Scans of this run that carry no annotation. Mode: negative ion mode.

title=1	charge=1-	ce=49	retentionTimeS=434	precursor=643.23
112.98 [35]
135.00 [29]
137.02 [58]
155.09 [32]
160.82 [25]
164.97 [60]
169.01 [30]
172.98 [50]
180.98 [69]
182.99 [67]
183.03 [89]
195.02 [53]
195.81 [48]
216.14 [78]
219.90 [31]
232.95 [81]
292.97 [46]
308.97 [25]
339.97 [60]
354.13 [27]
354.94 [27]
360.90 [25]
376.96 [72]
401.99 [44]
418.97 [67]
451.00 [100]
560.19 [38]
593.40 [47]

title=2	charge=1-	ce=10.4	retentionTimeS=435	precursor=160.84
116.92 [12]
118.03 [7]
140.97 [17]
142.89 [10]
142.97 [11]
142.99 [10]
143.85 [2]
143.86 [12]
160.83 [100]
160.99 [7]

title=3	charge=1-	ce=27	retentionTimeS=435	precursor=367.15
111.00 [8]
122.95 [5]
137.05 [6]
145.90 [5]
167.01 [7]
168.98 [6]
171.12 [6]
192.99 [6]
197.00 [7]
198.98 [5]
211.00 [8]
246.99 [5]
254.94 [6]
289.00 [6]
298.93 [5]
304.98 [9]
306.92 [5]
313.17 [7]
318.98 [6]
319.95 [5]
320.97 [5]
326.98 [5]
328.95 [9]
348.99 [5]
352.91 [6]
366.95 [7]
366.97 [6]
367.15 [100]

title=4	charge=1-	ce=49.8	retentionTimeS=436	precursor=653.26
120.98 [10]
121.99 [8]
123.01 [8]
137.02 [100]
137.97 [9]
138.02 [14]
143.87 [7]
152.04 [19]
153.05 [11]
167.03 [8]
167.06 [40]
168.05 [7]
181.01 [76]
182.01 [24]
197.00 [16]
197.04 [14]
198.04 [10]
211.06 [96]
212.05 [12]
287.11 [8]
360.95 [10]
380.17 [38]
381.17 [11]
577.20 [40]
578.21 [14]
592.15 [15]
592.23 [21]
593.24 [9]

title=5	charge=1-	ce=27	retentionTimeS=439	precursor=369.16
108.98 [3]
112.03 [3]
124.97 [3]
140.99 [3]
148.62 [3]
150.00 [3]
170.97 [3]
180.45 [2]
180.82 [2]
192.96 [5]
216.98 [3]
228.95 [3]
229.01 [2]
229.07 [2]
242.01 [3]
254.97 [3]
266.98 [3]
284.99 [2]
290.96 [3]
303.98 [3]
304.98 [3]
320.98 [3]
328.98 [11]
332.97 [3]
348.96 [3]
350.98 [4]
369.01 [2]
369.16 [100]

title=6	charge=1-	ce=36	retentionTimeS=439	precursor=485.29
112.98 [51]
125.87 [29]
137.43 [29]
139.11 [27]
153.24 [27]
179.01 [38]
199.16 [30]
206.97 [29]
245.95 [38]
247.98 [36]
263.99 [35]
276.97 [31]
278.94 [32]
283.02 [32]
285.00 [32]
292.95 [27]
302.98 [41]
303.00 [50]
316.98 [46]
322.99 [57]
354.97 [30]
369.14 [28]
369.17 [100]
399.25 [30]
401.24 [29]
404.96 [40]
427.20 [30]
485.22 [40]

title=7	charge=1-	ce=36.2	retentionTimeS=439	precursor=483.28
112.98 [39]
113.02 [31]
115.06 [28]
115.07 [100]
137.00 [36]
199.17 [47]
210.99 [32]
244.97 [33]
255.01 [28]
274.98 [29]
278.99 [33]
280.98 [33]
290.95 [34]
290.98 [50]
299.00 [27]
304.97 [29]
306.97 [31]
318.97 [44]
318.99 [30]
322.98 [34]
331.15 [45]
331.22 [86]
338.98 [27]
340.98 [68]
340.99 [50]
341.96 [37]
371.18 [27]
423.17 [30]

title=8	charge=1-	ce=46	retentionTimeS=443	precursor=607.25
118.04 [8]
123.00 [8]
128.49 [8]
137.02 [94]
138.02 [8]
152.03 [23]
152.04 [43]
167.04 [28]
167.07 [100]
169.06 [10]
180.99 [16]
181.01 [69]
182.01 [21]
196.03 [10]
197.01 [10]
197.04 [33]
211.06 [81]
212.06 [10]
229.00 [8]
287.12 [10]
288.12 [11]
314.97 [9]
380.17 [14]
381.16 [9]
577.21 [17]
578.19 [11]
578.21 [10]
592.23 [19]

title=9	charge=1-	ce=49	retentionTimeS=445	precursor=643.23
110.99 [50]
112.98 [48]
128.88 [21]
137.02 [44]
138.03 [27]
144.85 [100]
159.02 [41]
178.99 [68]
188.99 [21]
197.04 [30]
213.51 [18]
221.00 [18]
230.97 [60]
234.98 [20]
235.07 [41]
238.79 [27]
245.00 [60]
252.99 [58]
278.04 [73]
288.09 [23]
290.98 [28]
325.02 [13]
335.01 [52]
358.96 [41]
362.98 [41]
448.98 [54]
453.98 [19]
592.23 [22]

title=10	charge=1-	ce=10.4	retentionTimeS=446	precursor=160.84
118.02 [75]
118.89 [27]
124.31 [5]
127.54 [23]
142.98 [11]
144.91 [15]
149.05 [36]
160.82 [55]
160.84 [100]

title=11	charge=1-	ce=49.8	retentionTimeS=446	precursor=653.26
120.99 [19]
121.99 [9]
130.98 [9]
137.02 [100]
137.99 [13]
138.02 [10]
152.04 [28]
155.06 [9]
167.06 [81]
181.01 [75]
182.02 [10]
197.04 [22]
199.05 [11]
211.02 [13]
211.05 [75]
212.06 [23]
303.14 [9]
306.12 [9]
369.16 [10]
380.13 [16]
380.16 [11]
381.14 [14]
410.98 [10]
577.21 [41]
578.18 [9]
578.21 [25]
592.23 [26]
608.24 [11]

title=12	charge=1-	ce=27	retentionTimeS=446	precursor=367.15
108.99 [7]
160.98 [7]
168.99 [9]
169.95 [10]
172.99 [7]
184.09 [9]
194.98 [7]
211.01 [9]
216.98 [8]
232.98 [9]
238.96 [14]
239.99 [7]
240.98 [11]
264.98 [8]
278.98 [10]
280.98 [12]
282.98 [7]
284.99 [10]
302.98 [19]
304.98 [9]
308.98 [8]
320.98 [6]
328.97 [16]
338.14 [11]
348.99 [7]
366.89 [7]
366.95 [13]
367.15 [100]

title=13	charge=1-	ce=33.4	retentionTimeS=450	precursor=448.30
115.07 [11]
130.00 [8]
136.67 [7]
146.99 [12]
205.52 [8]
225.16 [8]
225.18 [8]
240.98 [7]
251.18 [8]
260.99 [10]
267.00 [7]
278.94 [9]
278.98 [16]
282.97 [7]
285.01 [8]
287.00 [7]
303.98 [8]
306.98 [12]
330.24 [10]
331.22 [21]
342.98 [8]
360.98 [7]
368.97 [10]
386.30 [18]
390.97 [13]
448.12 [9]
448.20 [10]
448.29 [100]

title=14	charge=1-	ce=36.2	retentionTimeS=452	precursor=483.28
113.05 [27]
115.07 [43]
159.99 [28]
162.83 [30]
163.87 [28]
180.89 [27]
184.10 [42]
254.99 [26]
272.97 [32]
279.99 [54]
302.95 [28]
311.99 [52]
316.97 [37]
325.97 [29]
326.98 [36]
331.21 [51]
332.22 [45]
342.95 [62]
350.98 [28]
358.99 [28]
363.97 [27]
378.99 [28]
382.96 [41]
399.23 [38]
399.28 [100]
406.93 [34]
448.22 [27]
448.29 [53]

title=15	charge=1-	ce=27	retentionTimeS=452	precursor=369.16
120.99 [3]
127.87 [3]
146.99 [2]
148.98 [2]
155.00 [2]
161.81 [3]
173.06 [2]
178.98 [3]
181.00 [3]
182.98 [3]
197.00 [2]
218.99 [2]
219.02 [4]
223.05 [3]
232.98 [5]
244.98 [4]
254.98 [3]
258.07 [2]
280.98 [2]
284.98 [2]
304.98 [7]
306.97 [2]
328.96 [6]
329.98 [2]
350.97 [2]
352.98 [3]
369.11 [15]
369.17 [100]

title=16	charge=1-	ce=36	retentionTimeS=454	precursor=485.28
112.92 [23]
112.97 [25]
115.06 [47]
136.11 [26]
172.99 [23]
194.98 [25]
204.98 [30]
260.93 [33]
265.94 [29]
266.98 [25]
270.00 [23]
278.98 [31]
283.01 [23]
302.92 [29]
302.98 [100]
303.00 [22]
303.95 [24]
307.02 [24]
322.94 [25]
331.22 [25]
340.97 [29]
342.93 [25]
342.97 [24]
358.92 [23]
399.28 [47]
406.93 [25]
448.30 [30]
449.31 [42]

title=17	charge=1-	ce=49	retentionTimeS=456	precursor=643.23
102.98 [56]
108.99 [33]
113.02 [24]
133.01 [68]
144.04 [25]
146.86 [32]
155.00 [34]
167.07 [27]
196.01 [44]
211.02 [40]
217.09 [25]
251.07 [27]
265.11 [23]
281.01 [100]
291.11 [61]
331.03 [44]
337.00 [42]
345.14 [56]
352.97 [24]
357.03 [58]
363.93 [46]
377.01 [28]
393.01 [30]
403.03 [47]
468.91 [53]
481.97 [30]
549.20 [25]
579.23 [32]

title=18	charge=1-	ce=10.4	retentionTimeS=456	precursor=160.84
116.92 [4]
118.92 [20]
119.01 [6]
142.91 [10]
144.99 [8]
160.81 [100]
160.84 [93]
161.02 [10]
161.18 [5]

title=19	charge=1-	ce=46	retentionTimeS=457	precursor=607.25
112.97 [14]
123.01 [17]
137.02 [88]
138.00 [20]
138.02 [18]
145.27 [16]
152.03 [26]
152.05 [35]
167.06 [100]
168.07 [18]
180.98 [20]
181.01 [51]
184.03 [15]
197.01 [12]
197.04 [20]
211.05 [53]
288.09 [15]
299.01 [12]
300.98 [15]
306.98 [13]
310.98 [16]
316.10 [12]
326.95 [12]
349.15 [16]
356.98 [15]
380.16 [26]
577.21 [19]
592.23 [14]

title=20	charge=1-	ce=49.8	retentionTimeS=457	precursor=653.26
113.01 [9]
137.02 [86]
138.03 [13]
152.04 [32]
153.05 [11]
156.09 [10]
167.05 [25]
167.07 [53]
168.07 [13]
181.01 [63]
197.00 [10]
211.05 [100]
322.00 [12]
328.96 [10]
332.99 [9]
335.00 [10]
348.13 [11]
349.14 [9]
354.97 [10]
380.11 [10]
380.14 [13]
380.17 [9]
562.17 [10]
577.20 [26]
578.22 [12]
592.20 [10]
592.23 [28]
593.25 [12]

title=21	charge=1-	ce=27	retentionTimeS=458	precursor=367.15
134.34 [13]
138.92 [9]
173.00 [10]
174.97 [9]
178.98 [10]
204.98 [14]
214.99 [8]
216.98 [14]
222.99 [10]
226.98 [8]
244.98 [10]
252.98 [9]
259.00 [11]
264.98 [11]
278.97 [7]
288.98 [7]
298.99 [11]
308.99 [7]
310.99 [10]
316.91 [9]
318.98 [9]
328.89 [11]
328.98 [29]
348.98 [16]
350.97 [10]
366.92 [7]
367.10 [32]
367.15 [100]

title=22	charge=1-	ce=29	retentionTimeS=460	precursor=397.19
110.99 [7]
181.00 [8]
202.95 [6]
210.99 [6]
214.99 [7]
216.98 [11]
231.00 [7]
241.99 [6]
256.98 [11]
266.98 [6]
268.98 [9]
290.98 [23]
292.97 [6]
297.05 [7]
310.99 [10]
316.97 [7]
318.97 [6]
319.00 [9]
336.93 [6]
340.94 [6]
340.98 [13]
356.98 [6]
358.91 [8]
358.99 [10]
378.94 [12]
378.97 [18]
380.91 [7]
397.20 [100]

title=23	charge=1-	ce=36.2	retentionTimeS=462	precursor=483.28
115.07 [71]
116.08 [44]
150.90 [30]
151.04 [40]
163.10 [39]
197.56 [34]
224.02 [43]
258.99 [27]
282.99 [63]
293.00 [33]
301.00 [30]
316.97 [27]
322.98 [47]
328.96 [28]
331.16 [28]
331.19 [45]
331.22 [70]
342.97 [69]
343.22 [34]
346.01 [42]
370.16 [37]
378.94 [31]
396.99 [37]
398.97 [27]
399.27 [100]
400.29 [31]
448.30 [45]
469.06 [29]

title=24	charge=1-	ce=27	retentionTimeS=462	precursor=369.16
125.87 [5]
128.98 [3]
144.85 [3]
146.86 [3]
201.09 [3]
232.96 [5]
244.99 [3]
248.94 [3]
250.93 [4]
264.97 [2]
266.98 [4]
280.98 [3]
288.98 [3]
296.99 [2]
302.98 [9]
304.99 [3]
309.00 [3]
313.14 [4]
322.97 [2]
328.93 [3]
328.97 [6]
329.94 [3]
330.97 [3]
336.18 [4]
352.96 [4]
368.96 [3]
369.08 [6]
369.16 [100]

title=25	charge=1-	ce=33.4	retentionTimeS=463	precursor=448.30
112.97 [9]
113.02 [6]
132.97 [8]
137.18 [7]
168.04 [8]
196.34 [10]
224.06 [11]
227.20 [14]
276.98 [15]
278.98 [15]
284.98 [8]
305.00 [6]
306.97 [8]
316.97 [7]
331.22 [12]
333.99 [6]
340.98 [9]
342.97 [7]
344.92 [9]
355.16 [7]
380.97 [6]
386.30 [11]
388.98 [6]
390.97 [10]
405.31 [6]
429.04 [6]
448.11 [7]
448.29 [100]

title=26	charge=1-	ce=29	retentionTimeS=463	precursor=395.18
120.99 [6]
144.99 [8]
167.40 [8]
238.99 [6]
251.94 [6]
254.99 [5]
258.99 [6]
264.99 [6]
269.00 [6]
271.00 [6]
290.89 [5]
290.93 [10]
290.98 [26]
306.98 [13]
314.95 [5]
314.97 [9]
328.92 [7]
334.95 [7]
334.97 [5]
336.99 [7]
338.95 [6]
354.98 [5]
356.92 [6]
356.97 [21]
376.93 [7]
394.96 [7]
394.98 [5]
395.18 [100]

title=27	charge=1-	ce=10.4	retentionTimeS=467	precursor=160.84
116.89 [9]
117.92 [15]
118.02 [26]
125.86 [8]
143.85 [5]
145.86 [6]
160.83 [70]
160.84 [100]

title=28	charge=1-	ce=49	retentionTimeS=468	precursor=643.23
104.96 [73]
104.99 [68]
113.02 [100]
123.02 [50]
124.04 [60]
128.99 [79]
137.01 [51]
146.98 [61]
154.89 [67]
198.96 [81]
211.05 [76]
215.00 [63]
218.96 [83]
234.97 [45]
245.00 [71]
247.99 [56]
255.08 [43]
258.08 [53]
280.97 [52]
292.10 [48]
305.04 [45]
312.98 [49]
328.99 [67]
330.98 [64]
393.96 [51]
406.96 [84]
428.94 [53]
490.87 [67]

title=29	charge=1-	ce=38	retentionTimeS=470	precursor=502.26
224.06 [7]
227.19 [100]
228.20 [15]

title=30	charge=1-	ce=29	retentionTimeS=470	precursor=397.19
137.12 [6]
144.97 [6]
150.05 [7]
189.97 [7]
228.98 [5]
250.96 [6]
266.98 [8]
290.99 [15]
292.98 [5]
316.96 [7]
316.98 [10]
317.15 [9]
320.98 [6]
323.10 [5]
338.98 [7]
340.97 [10]
341.17 [11]
350.98 [6]
356.97 [10]
357.00 [6]
358.86 [6]
359.99 [6]
378.97 [19]
380.95 [16]
380.97 [14]
397.11 [7]
397.14 [38]
397.20 [100]

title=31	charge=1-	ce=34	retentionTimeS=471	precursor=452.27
168.04 [8]
224.07 [6]
227.19 [100]
228.20 [18]
395.18 [10]

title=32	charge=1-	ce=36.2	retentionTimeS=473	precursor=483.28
115.06 [58]
115.07 [100]
117.26 [37]
123.15 [87]
130.97 [27]
267.99 [37]
282.95 [27]
284.00 [28]
290.98 [42]
302.95 [26]
308.99 [34]
314.98 [39]
318.93 [51]
329.12 [34]
329.21 [38]
331.24 [29]
338.98 [27]
340.97 [86]
350.98 [43]
354.97 [29]
365.00 [31]
366.96 [27]
386.30 [28]
398.96 [28]
399.27 [76]
416.98 [26]
425.98 [44]
450.32 [32]

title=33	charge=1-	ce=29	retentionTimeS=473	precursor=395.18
112.99 [5]
160.99 [5]
194.98 [7]
221.11 [6]
242.98 [5]
243.10 [5]
244.98 [7]
246.86 [6]
266.99 [10]
268.97 [6]
288.03 [6]
288.98 [8]
291.98 [11]
301.03 [6]
312.98 [8]
314.95 [7]
316.19 [5]
316.98 [8]
326.94 [5]
334.95 [12]
338.01 [6]
354.97 [7]
356.97 [17]
378.97 [11]
394.91 [7]
394.98 [7]
395.15 [63]
395.18 [100]

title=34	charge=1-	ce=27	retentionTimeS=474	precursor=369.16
116.98 [3]
118.99 [4]
140.99 [2]
146.86 [2]
151.99 [2]
162.08 [4]
167.99 [3]
169.99 [5]
242.98 [3]
248.99 [2]
252.98 [2]
254.21 [3]
254.98 [2]
266.97 [4]
277.21 [3]
282.98 [3]
286.99 [3]
303.00 [3]
309.92 [2]
310.96 [2]
325.96 [2]
328.97 [11]
329.94 [2]
329.97 [2]
332.96 [3]
332.99 [4]
352.98 [8]
369.16 [100]

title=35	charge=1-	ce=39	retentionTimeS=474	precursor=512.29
152.99 [5]
224.07 [9]
227.20 [100]
228.20 [15]

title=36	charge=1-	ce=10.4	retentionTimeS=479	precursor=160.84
117.00 [3]
143.86 [12]
144.04 [14]
160.81 [9]
160.84 [100]
160.87 [10]

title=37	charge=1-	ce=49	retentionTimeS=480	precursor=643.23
104.94 [41]
119.01 [47]
137.02 [100]
151.71 [40]
152.98 [46]
163.04 [43]
177.55 [49]
188.03 [36]
205.78 [63]
212.04 [66]
222.98 [37]
240.98 [61]
258.93 [38]
266.98 [39]
284.98 [57]
290.17 [37]
303.93 [39]
312.99 [49]
353.99 [45]
359.00 [46]
364.97 [36]
373.00 [35]
380.12 [40]
396.92 [40]
411.00 [49]
420.96 [47]
423.00 [37]
448.89 [53]

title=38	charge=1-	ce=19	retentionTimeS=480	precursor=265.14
112.96 [6]
125.08 [5]
127.87 [6]
137.00 [5]
141.07 [6]
148.86 [9]
168.87 [8]
178.99 [8]
185.87 [24]
186.87 [10]
187.87 [17]
201.82 [5]
203.83 [9]
216.99 [11]
217.99 [7]
224.96 [6]
228.99 [8]
229.00 [5]
229.87 [15]
244.98 [7]
246.95 [7]
246.98 [5]
247.00 [7]
247.84 [15]
248.99 [8]
264.94 [5]
264.98 [10]
265.14 [100]

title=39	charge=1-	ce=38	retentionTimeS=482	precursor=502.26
224.06 [8]
227.20 [100]
228.20 [13]

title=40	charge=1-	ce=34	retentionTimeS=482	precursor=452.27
224.06 [10]
227.19 [100]
228.20 [17]
229.20 [5]

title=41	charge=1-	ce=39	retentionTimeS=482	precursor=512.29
168.04 [6]
224.06 [10]
227.19 [100]
228.20 [18]

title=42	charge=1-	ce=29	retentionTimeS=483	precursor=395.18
103.04 [5]
187.02 [12]
188.15 [7]
210.93 [8]
210.96 [5]
213.01 [9]
220.99 [6]
233.00 [6]
233.10 [6]
240.99 [6]
242.95 [6]
252.98 [7]
253.00 [7]
267.00 [6]
290.98 [19]
291.24 [7]
309.96 [9]
314.98 [11]
316.98 [6]
328.98 [8]
334.99 [8]
355.01 [8]
356.90 [10]
356.96 [10]
378.95 [11]
378.97 [9]
394.97 [6]
395.18 [100]

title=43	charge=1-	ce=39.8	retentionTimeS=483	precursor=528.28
224.06 [12]
242.07 [4]
253.21 [100]
254.21 [19]
255.23 [42]
256.22 [4]

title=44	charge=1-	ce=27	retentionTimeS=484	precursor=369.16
118.99 [5]
119.99 [4]
165.07 [5]
167.93 [5]
205.00 [6]
216.98 [6]
226.99 [4]
227.00 [5]
244.99 [4]
248.99 [5]
250.98 [4]
263.05 [4]
264.98 [9]
266.98 [9]
267.01 [5]
277.99 [4]
290.98 [9]
292.09 [5]
300.98 [5]
302.98 [5]
304.98 [10]
328.95 [6]
328.98 [12]
330.96 [6]
340.98 [4]
352.98 [8]
354.12 [4]
369.17 [100]

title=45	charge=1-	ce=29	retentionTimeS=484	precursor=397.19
108.99 [12]
154.64 [7]
210.99 [10]
211.07 [9]
221.97 [7]
234.99 [7]
240.98 [11]
252.98 [8]
261.01 [9]
264.99 [6]
267.18 [8]
290.98 [21]
294.98 [6]
308.99 [9]
309.97 [10]
310.99 [6]
318.98 [7]
332.99 [7]
338.98 [9]
340.92 [8]
340.94 [7]
340.98 [27]
350.97 [6]
358.99 [9]
361.00 [7]
376.90 [6]
378.95 [8]
397.20 [100]

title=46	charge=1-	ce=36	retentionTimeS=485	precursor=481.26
115.07 [33]
145.47 [30]
178.99 [37]
214.99 [19]
216.98 [27]
229.00 [19]
252.98 [26]
255.22 [45]
256.19 [22]
256.23 [100]
257.23 [21]
266.98 [20]
290.98 [31]
294.97 [19]
306.97 [25]
326.98 [19]
328.98 [20]
329.20 [24]
331.25 [21]
340.94 [35]
340.97 [33]
349.00 [23]
352.97 [23]
354.96 [21]
378.97 [24]
397.26 [22]
399.29 [26]
404.97 [24]

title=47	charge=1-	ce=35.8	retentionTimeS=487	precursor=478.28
168.04 [5]
224.06 [6]
253.21 [100]
254.21 [18]
255.23 [20]
256.23 [5]

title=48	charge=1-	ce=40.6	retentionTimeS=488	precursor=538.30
224.06 [11]
253.21 [100]
254.21 [15]
255.23 [20]

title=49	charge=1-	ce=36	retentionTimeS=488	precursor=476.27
140.01 [4]
152.99 [6]
168.02 [4]
168.04 [9]
224.06 [11]
253.21 [100]
254.21 [27]
255.22 [7]
279.22 [76]
280.22 [13]

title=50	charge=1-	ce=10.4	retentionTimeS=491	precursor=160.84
116.92 [12]
117.92 [26]
118.02 [33]
142.90 [11]
142.98 [14]
160.81 [21]
160.84 [100]
161.08 [6]

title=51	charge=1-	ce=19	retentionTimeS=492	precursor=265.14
116.99 [7]
124.00 [3]
130.98 [3]
141.86 [4]
143.86 [3]
146.86 [3]
156.97 [4]
168.84 [3]
169.87 [6]
178.99 [6]
185.85 [7]
185.87 [5]
187.87 [5]
200.99 [6]
207.00 [3]
211.85 [5]
216.96 [7]
216.98 [9]
226.99 [3]
227.84 [5]
227.87 [6]
229.84 [9]
229.86 [4]
230.87 [3]
247.83 [3]
249.82 [3]
264.97 [3]
265.14 [100]

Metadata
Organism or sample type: Homo sapiens
Instrument: Agilent 6550 QTOF
Preparation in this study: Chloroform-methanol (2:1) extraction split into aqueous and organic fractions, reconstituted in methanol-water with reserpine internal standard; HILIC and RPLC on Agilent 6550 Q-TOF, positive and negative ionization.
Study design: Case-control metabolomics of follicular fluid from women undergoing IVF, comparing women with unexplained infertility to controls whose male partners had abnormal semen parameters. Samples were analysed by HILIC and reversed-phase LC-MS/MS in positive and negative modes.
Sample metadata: method: RPLC negative mode; material: follicular fluid; sample source: Follicular fluid; fertility status: Control
Data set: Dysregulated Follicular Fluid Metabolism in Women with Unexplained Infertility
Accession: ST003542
